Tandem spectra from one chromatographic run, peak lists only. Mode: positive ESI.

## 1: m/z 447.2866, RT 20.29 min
# peak_mz;abundance
447.286;100
445.364;17

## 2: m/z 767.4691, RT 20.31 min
# peak_mz;abundance
767.468;100
765.451;1
733.607;2
368.352;1
311.294;1
226.950;1

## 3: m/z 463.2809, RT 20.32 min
# peak_mz;abundance
463.281;100
461.395;6
407.217;6
397.330;6
351.156;5

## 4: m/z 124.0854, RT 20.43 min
# peak_mz;abundance
124.087;100
122.096;35
106.065;3
83.060;5
79.054;4

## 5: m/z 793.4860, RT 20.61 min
# peak_mz;abundance
793.485;100
791.470;6
489.245;1
354.306;2
353.303;6

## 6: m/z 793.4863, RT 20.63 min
# peak_mz;abundance
793.485;100
791.469;5
354.307;1
353.303;4

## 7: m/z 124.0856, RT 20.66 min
# peak_mz;abundance
124.087;100
122.096;35
106.065;4
83.060;7
82.065;3

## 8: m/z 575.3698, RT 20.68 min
# peak_mz;abundance
575.370;100
573.436;11
327.193;8
305.211;9
271.167;7

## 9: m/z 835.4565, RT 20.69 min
# peak_mz;abundance
769.472;15
768.471;50
767.468;100

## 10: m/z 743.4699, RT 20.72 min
# peak_mz;abundance
743.469;100
335.260;1
330.247;2
329.243;13
305.211;1

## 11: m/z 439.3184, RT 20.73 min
# peak_mz;abundance
439.318;100
437.358;3
437.338;4

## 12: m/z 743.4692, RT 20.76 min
# peak_mz;abundance
743.469;100
330.246;3
329.243;18

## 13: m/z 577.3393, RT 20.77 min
# peak_mz;abundance
577.339;54
311.136;16
294.129;16
293.126;100
275.116;11

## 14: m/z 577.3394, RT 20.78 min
# peak_mz;abundance
577.339;56
311.137;17
294.129;20
293.126;100
275.116;10

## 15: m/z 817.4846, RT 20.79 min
# peak_mz;abundance
817.485;100
489.246;6

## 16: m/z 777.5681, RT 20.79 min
# peak_mz;abundance
777.568;100
184.073;5

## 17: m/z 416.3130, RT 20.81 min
# peak_mz;abundance
416.313;100
138.091;12
110.096;3

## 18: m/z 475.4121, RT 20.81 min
# peak_mz;abundance
475.411;100
473.395;20
473.345;7
418.375;5
417.369;19

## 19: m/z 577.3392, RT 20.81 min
# peak_mz;abundance
577.339;53
575.413;12
311.137;18
294.129;16
293.126;100
275.115;12

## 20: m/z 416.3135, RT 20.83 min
# peak_mz;abundance
416.314;100
138.092;12
110.096;3
69.070;1

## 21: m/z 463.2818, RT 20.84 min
# peak_mz;abundance
463.282;4
461.395;6
461.360;11
409.225;5
408.222;25
407.220;100
393.300;4
363.230;11

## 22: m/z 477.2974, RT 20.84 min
# peak_mz;abundance
477.297;100
475.411;24
417.371;6

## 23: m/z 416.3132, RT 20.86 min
# peak_mz;abundance
416.313;100
138.091;10
110.096;4

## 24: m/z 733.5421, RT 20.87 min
# peak_mz;abundance
733.541;100
394.301;5
393.297;22
226.951;6

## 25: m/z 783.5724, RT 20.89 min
# peak_mz;abundance
414.269;13
413.266;47
394.301;23
393.297;100

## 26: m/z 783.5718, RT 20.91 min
# peak_mz;abundance
414.268;13
413.265;52
394.300;21
393.332;11
393.297;100

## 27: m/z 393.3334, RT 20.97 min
# peak_mz;abundance
393.334;100
149.023;11

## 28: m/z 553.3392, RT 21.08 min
# peak_mz;abundance
553.339;70
551.353;4
311.136;17
294.129;21
293.125;100
275.115;10

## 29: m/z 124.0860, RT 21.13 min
# peak_mz;abundance
124.087;100
122.097;37
106.065;4
83.060;5

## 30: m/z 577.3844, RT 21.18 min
# peak_mz;abundance
577.385;100
575.412;13
329.209;3
273.183;4

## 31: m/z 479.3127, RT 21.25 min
# peak_mz;abundance
434.306;4
433.303;32
432.300;100
417.275;5
392.228;13
391.224;37
381.203;8

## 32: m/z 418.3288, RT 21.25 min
# peak_mz;abundance
418.329;100
141.111;2
140.107;24
97.065;2

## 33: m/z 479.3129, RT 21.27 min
# peak_mz;abundance
434.308;4
433.303;28
432.300;100
392.229;12
391.224;33
381.204;9

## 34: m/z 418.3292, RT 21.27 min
# peak_mz;abundance
418.329;100
141.109;2
140.107;22
123.042;2

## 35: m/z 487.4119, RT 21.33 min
# peak_mz;abundance
487.411;100
485.396;9
485.360;4
124.087;2

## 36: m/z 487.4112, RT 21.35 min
# peak_mz;abundance
487.411;100
485.395;7
485.359;3
375.207;1
124.086;1

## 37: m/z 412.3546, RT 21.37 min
# peak_mz;abundance
412.354;100
109.102;4

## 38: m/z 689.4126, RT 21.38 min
# peak_mz;abundance
689.413;12
412.119;22
411.116;100
380.093;9
379.090;52

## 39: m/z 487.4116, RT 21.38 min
# peak_mz;abundance
487.411;100
485.393;9
485.359;16

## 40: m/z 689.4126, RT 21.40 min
# peak_mz;abundance
689.411;11
412.120;19
411.116;100
380.094;11
379.090;49

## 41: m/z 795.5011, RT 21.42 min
# peak_mz;abundance
795.501;100
517.279;3

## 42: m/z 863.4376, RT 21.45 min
# peak_mz;abundance
863.437;100
848.408;1
847.403;2
796.505;2
795.501;4
479.229;1
182.030;1
181.026;20
147.116;2
83.049;2

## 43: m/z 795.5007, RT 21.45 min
# peak_mz;abundance
795.501;100
517.277;2
491.258;2
97.028;2
85.029;1
81.070;2

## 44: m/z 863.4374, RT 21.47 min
# peak_mz;abundance
863.438;100
848.411;2
847.408;2
796.506;1
795.500;3
479.231;1
182.029;1
181.026;26
147.117;2
83.049;2

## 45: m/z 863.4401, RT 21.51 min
# peak_mz;abundance
863.438;100
848.410;2
847.407;3
797.508;4
796.504;11
795.500;21
182.030;2
181.027;23
147.118;3
83.049;4

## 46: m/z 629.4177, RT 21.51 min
# peak_mz;abundance
629.417;100
627.458;10
627.422;4

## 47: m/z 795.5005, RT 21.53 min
# peak_mz;abundance
795.501;100
547.324;2
493.275;2
491.259;2
489.245;3
97.028;2
91.054;2
85.028;1
79.054;1
67.054;1

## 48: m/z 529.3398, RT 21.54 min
# peak_mz;abundance
529.339;52
311.137;17
294.130;13
293.126;100
275.115;12

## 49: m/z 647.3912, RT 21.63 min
# peak_mz;abundance
647.391;100
580.404;1
579.401;3
164.920;1

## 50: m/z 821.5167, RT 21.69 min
# peak_mz;abundance
821.517;100
519.289;4
85.028;3

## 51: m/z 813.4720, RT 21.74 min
# peak_mz;abundance
747.490;13
746.488;51
745.484;100
381.333;8

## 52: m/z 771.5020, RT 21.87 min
# peak_mz;abundance
771.499;100
493.274;3
491.260;2
226.951;5
97.028;2
95.086;2
90.976;2
85.028;2
81.069;2

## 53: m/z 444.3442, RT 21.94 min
# peak_mz;abundance
444.344;100
138.091;9
110.096;3

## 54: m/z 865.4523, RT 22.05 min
# peak_mz;abundance
865.452;100
849.421;1
809.387;1
797.516;2
793.357;1
181.026;8
83.049;3

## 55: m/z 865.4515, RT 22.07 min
# peak_mz;abundance
865.453;100
797.515;3
793.361;2
181.026;7

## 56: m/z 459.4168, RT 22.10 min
# peak_mz;abundance
459.417;100
457.401;22
457.349;8

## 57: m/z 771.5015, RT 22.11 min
# peak_mz;abundance
771.499;100
489.245;4
469.278;4

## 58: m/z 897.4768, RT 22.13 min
# peak_mz;abundance
897.478;100
505.222;8
461.231;13
460.225;18
459.217;10
447.217;11
446.209;9
445.200;11
431.186;8
226.951;9

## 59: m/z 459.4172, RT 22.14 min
# peak_mz;abundance
459.416;100
457.401;7
457.350;6
209.024;2
160.050;16

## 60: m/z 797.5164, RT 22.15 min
# peak_mz;abundance
797.516;100
733.485;1
543.293;2
496.294;2
495.291;5
97.028;1
81.070;1

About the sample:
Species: Pseudo-nitzschia multistriata
Acquired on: Bruker Daltonics maXis series
Run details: material: cell pellet endo-metabolites; medium: artificial sea water
Dataset: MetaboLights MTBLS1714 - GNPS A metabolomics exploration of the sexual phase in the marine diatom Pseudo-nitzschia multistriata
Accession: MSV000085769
